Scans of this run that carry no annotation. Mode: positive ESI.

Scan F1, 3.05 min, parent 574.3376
strong (>30%): 213.1043
medium (5-30%): 116.0418 171.0536 183.1273 197.1077 214.1073 302.1583 312.1804 523.2854 541.2942

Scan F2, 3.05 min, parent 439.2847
strong (>30%): 116.0420 183.1278 211.1249 229.1369
medium (5-30%): 70.0290 86.0629 120.0521 129.0745 184.1306 326.1956

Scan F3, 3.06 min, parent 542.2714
strong (>30%): 70.0292 169.1109 263.1238
medium (5-30%): 120.0521 129.0745 136.0490 197.1075 215.1197 226.1361 264.1271

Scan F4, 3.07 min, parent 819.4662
strong (>30%): 213.1044 409.2010 508.2733
medium (5-30%): 169.1105 310.1275 381.2055 410.2047 480.2774 509.2745 607.3450

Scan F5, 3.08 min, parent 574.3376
strong (>30%): 213.1042
medium (5-30%): 70.0291 116.0418 129.0747 171.0538 211.1245 214.1082 244.1125 523.2856 541.2953

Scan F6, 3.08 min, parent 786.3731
strong (>30%): 213.0680 229.1371 284.1108
medium (5-30%): 70.0292 155.0568 171.0537 230.1405 487.1769 512.2675 558.2157

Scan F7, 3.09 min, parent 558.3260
strong (>30%): 183.1275 263.1242 360.1821
medium (5-30%): 70.0295 129.0751 136.0488 211.1249 229.1367 264.1278 361.1859

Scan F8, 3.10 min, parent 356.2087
strong (>30%): 84.0110 86.0633 129.0385 197.1078
medium (5-30%): 110.0406 130.0399 132.0750 146.0730 169.1111 198.1104

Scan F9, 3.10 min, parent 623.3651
strong (>30%): 213.1048 540.0043
medium (5-30%): 116.0419 136.0491 201.1041 214.1080 217.1156 477.9858 558.0164 608.3762

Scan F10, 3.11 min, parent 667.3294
strong (>30%): 116.0416 185.0709 217.1152 226.1375 227.0850 233.0782 245.1105 326.1613
medium (5-30%): 70.0294 167.0585

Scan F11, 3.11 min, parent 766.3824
strong (>30%): 116.0419 155.0940 169.1109 227.0851 244.1130 245.0974 415.1927 744.3843 744.8883 766.3806

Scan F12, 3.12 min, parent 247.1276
strong (>30%): 120.0523 174.1056
medium (5-30%): 72.0450 91.0219 103.0236 105.0396 113.0053 117.0409 121.0558 156.0652

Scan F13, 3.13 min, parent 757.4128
strong (>30%): 302.1587 344.1716
medium (5-30%): 171.0538 227.0848 303.1618 343.1509 428.2439 456.2402 588.3016 757.4099

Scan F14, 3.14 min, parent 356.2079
strong (>30%): 84.0115 86.0629 197.1085 239.0118
medium (5-30%): 110.0413 120.0518 129.0393 132.0748 159.9966 241.0269

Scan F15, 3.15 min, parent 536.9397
strong (>30%): 263.1239
medium (5-30%): 70.0293 84.0472 120.0524 129.0749 136.0491 169.1108 226.1374 264.1270 389.1777

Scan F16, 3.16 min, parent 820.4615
strong (>30%): 351.1934 379.1894 450.2663 478.2618
medium (5-30%): 215.1204 266.0989 352.1964 437.1971 479.2649 591.3495

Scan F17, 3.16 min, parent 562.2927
strong (>30%): 263.1238
medium (5-30%): 70.0291 120.0522 129.0751 166.0632 217.1153 226.1379 264.1270 326.1598 536.2852

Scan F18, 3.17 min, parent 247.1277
strong (>30%): 120.0522 174.1049
medium (5-30%): 103.0241 105.0393 113.0039 117.0415 121.0563 129.0418 154.0482 156.0655

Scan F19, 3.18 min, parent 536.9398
strong (>30%): 129.0749 169.1109 229.1374 263.1242
medium (5-30%): 70.0291 84.0472 211.1250 215.1193 226.1375 264.1265

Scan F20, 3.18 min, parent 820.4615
strong (>30%): 169.1110 215.1204 351.1935 379.1895 437.1974 450.2653 478.2616
medium (5-30%): 266.0993 360.1826 409.2005

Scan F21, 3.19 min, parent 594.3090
strong (>30%): 115.0574 150.0332 181.0755 209.0728 226.1011 263.1248 278.1360 296.1476 434.1978 544.2769

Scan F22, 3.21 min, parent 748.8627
strong (>30%): 263.1239
medium (5-30%): 70.0293 166.0632 196.0404 217.1149 226.1375 259.0590 264.1274 277.0712 714.3845

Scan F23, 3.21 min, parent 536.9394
strong (>30%): 169.1107 211.1251 215.1199 229.1368 263.1237
medium (5-30%): 70.0291 120.0523 129.0747 183.1278 226.1372

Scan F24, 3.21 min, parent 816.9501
strong (>30%): 351.1932 379.1892 478.2619 816.9492
medium (5-30%): 266.0985 360.1828 380.1917 450.2662 479.2649 530.3395

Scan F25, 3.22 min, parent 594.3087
strong (>30%): 115.0574 150.0332 181.0748 209.0722 226.1012 263.1231 278.1351 434.1961 436.2483 544.2773

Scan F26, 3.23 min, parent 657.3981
strong (>30%): 263.1240 360.1824
medium (5-30%): 171.1267 197.1083 199.1242 264.1280 361.1859
weak (<5%): 70.0290 169.1106 201.1033

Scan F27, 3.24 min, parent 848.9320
strong (>30%): 341.1718
medium (5-30%): 244.1130 263.1239 342.1752 474.2061 488.2458 684.3489 685.3505 825.9189 826.4205

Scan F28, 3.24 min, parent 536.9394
strong (>30%): 169.1107 263.1238
medium (5-30%): 70.0292 84.0471 120.0524 129.0751 136.0491 217.1145 226.1378 229.1375

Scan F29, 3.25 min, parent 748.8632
strong (>30%): 213.1052 263.1240
medium (5-30%): 70.0293 196.0403 226.1374 244.1129 264.1268 277.0709 341.1714 633.8591

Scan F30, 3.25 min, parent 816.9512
strong (>30%): 351.1932 379.1894 478.2620 816.9492
medium (5-30%): 263.1243 266.0991 352.1961 380.1931 450.2656 479.2644

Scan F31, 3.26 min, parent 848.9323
strong (>30%): 341.1717
medium (5-30%): 244.1127 245.1146 263.1241 342.1750 474.2057 488.2462 684.3483 685.3501
weak (<5%): 120.0521

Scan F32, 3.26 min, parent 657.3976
strong (>30%): 263.1241 360.1826
medium (5-30%): 70.0294 120.0521 169.1106 171.1266 197.1084 199.1238 264.1275 361.1853

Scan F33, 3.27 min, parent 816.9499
strong (>30%): 183.1273 263.1255 266.0987 341.1714 351.1927 360.1819 379.1895 450.2646 478.2613 816.9484

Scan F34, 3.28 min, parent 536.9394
strong (>30%): 129.0750 169.1106 229.1365 263.1240
medium (5-30%): 70.0294 120.0523 136.0494 226.1368 264.1269 326.1972

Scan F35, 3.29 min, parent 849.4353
strong (>30%): 341.1718
medium (5-30%): 213.1045 244.1128 342.1740 474.2061 684.3477 685.3508
weak (<5%): 120.0523 263.1248 530.7797

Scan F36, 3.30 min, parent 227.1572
strong (>30%): 86.0630 114.0616 154.1346 182.1319
medium (5-30%): 69.0329 98.0651 98.9441 113.0039 199.1588 227.1589

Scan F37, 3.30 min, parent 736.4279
strong (>30%): 213.1045
medium (5-30%): 200.1195 201.1178 214.1073 229.1186 257.1129 263.1242 341.1712 621.3391 638.3506

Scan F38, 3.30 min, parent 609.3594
strong (>30%): 183.1278 266.0988 351.1930
medium (5-30%): 70.0292 136.0495 267.1024 352.1961 379.1890 380.1926 450.2649

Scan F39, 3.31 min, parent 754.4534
strong (>30%): 263.1243 296.1842 360.1825
medium (5-30%): 169.1109 197.1084 297.1872 361.1852 367.2611 395.2571 754.4527

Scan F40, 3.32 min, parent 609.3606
strong (>30%): 183.1281 266.0986 351.1927
medium (5-30%): 70.0292 136.0493 267.1011 352.1960 379.1887 380.1906 450.2654

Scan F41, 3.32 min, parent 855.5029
strong (>30%): 360.1826 397.2372 496.3093
medium (5-30%): 197.1078 263.1240 298.1634 361.1852 398.2394 497.3124 855.5008

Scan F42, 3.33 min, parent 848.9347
strong (>30%): 341.1719
medium (5-30%): 244.1124 342.1743 360.1822 474.2059 488.2470 684.3478 685.3512 845.4826
weak (<5%): 120.0520

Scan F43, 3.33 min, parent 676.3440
strong (>30%): 189.0662 263.1241 273.1459 347.1979 375.1949 460.2863 461.2895 488.2831
medium (5-30%): 120.0523 489.2855

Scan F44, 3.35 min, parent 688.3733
strong (>30%): 169.1106 338.1244 409.2013 437.1971
medium (5-30%): 116.0416 197.1082 438.2007 550.2848 568.3333 573.3128

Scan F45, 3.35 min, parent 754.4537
strong (>30%): 296.1841 360.1823
medium (5-30%): 169.1107 197.1084 263.1241 297.1871 361.1857 367.2606 395.2570 754.4534

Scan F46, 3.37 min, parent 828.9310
strong (>30%): 341.1718
medium (5-30%): 226.1012 244.1130 342.1745 434.1974 526.2676 644.3408 645.3436 673.3394 674.3421

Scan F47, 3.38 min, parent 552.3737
strong (>30%): 183.1278 211.1252 229.1372
medium (5-30%): 70.0293 86.0632 184.1308 212.1281 230.1404 324.2172 552.3735

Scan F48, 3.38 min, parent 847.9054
strong (>30%): 341.1721 847.9039
medium (5-30%): 226.1004 244.1126 342.1746 434.1963 663.8158 664.3199 677.8131 678.3167

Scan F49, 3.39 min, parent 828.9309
strong (>30%): 341.1718
medium (5-30%): 226.1010 244.1130 342.1748 434.1976 526.2666 644.3401 645.3432 673.3386 674.3423

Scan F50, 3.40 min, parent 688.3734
strong (>30%): 169.1108 338.1241 409.2011 437.1972
medium (5-30%): 116.0415 197.1080 410.2035 438.1999 550.2850 573.3132

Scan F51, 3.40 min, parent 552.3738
strong (>30%): 183.1276 211.1249 229.1371
medium (5-30%): 70.0293 86.0630 212.1277 230.1399 244.1127 324.2162 552.3738

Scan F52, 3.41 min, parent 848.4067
strong (>30%): 341.1715 848.4053
medium (5-30%): 226.1006 244.1128 342.1742 434.1974 663.8163 664.3157 677.8140 839.3932

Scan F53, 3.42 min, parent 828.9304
strong (>30%): 341.1718
medium (5-30%): 226.1009 244.1130 342.1745 434.1976 526.2668 644.3404 645.3435 673.3391 674.3420

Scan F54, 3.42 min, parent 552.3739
strong (>30%): 183.1281 211.1253 229.1371 244.1128
medium (5-30%): 70.0290 181.0755 209.0730 226.1013 230.1403 341.1716

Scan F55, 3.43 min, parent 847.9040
strong (>30%): 847.9037
medium (5-30%): 226.1010 244.1123 341.1711 434.1974 663.8167 664.3177 677.8130 839.3903
weak (<5%): 678.3139

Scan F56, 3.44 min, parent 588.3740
strong (>30%): 120.0525 183.1276 211.1251 217.1148 245.1118 358.2024
medium (5-30%): 70.0295 86.0632 246.1161 263.1239

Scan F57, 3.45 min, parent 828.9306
strong (>30%): 341.1718
medium (5-30%): 226.1008 244.1128 342.1743 434.1975 526.2666 644.3399 645.3431 673.3386 674.3417

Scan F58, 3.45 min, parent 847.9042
strong (>30%): 847.9038
medium (5-30%): 209.0736 226.1007 341.1715 434.1969 663.8168 664.3159 677.8151 678.3144 839.3931

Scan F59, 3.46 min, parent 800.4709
strong (>30%): 229.1371 249.0818 362.1733 572.3171 800.4689
medium (5-30%): 183.1279 439.2858 459.2308 544.3219 573.3201

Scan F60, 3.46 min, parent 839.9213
strong (>30%): 341.1714
medium (5-30%): 115.0575 226.1005 244.1125 263.1235 323.1610 342.1747 406.2021 434.1969 673.3376

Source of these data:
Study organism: Skin microbe isolates
MS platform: impact HD
This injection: extract: SPE HLB, 100% MeOH elution; setting: human skin isolate; medium: TSB; material: culture extract of skin isolate
Dataset: Human Skin Microbiome Isolates
Keywords: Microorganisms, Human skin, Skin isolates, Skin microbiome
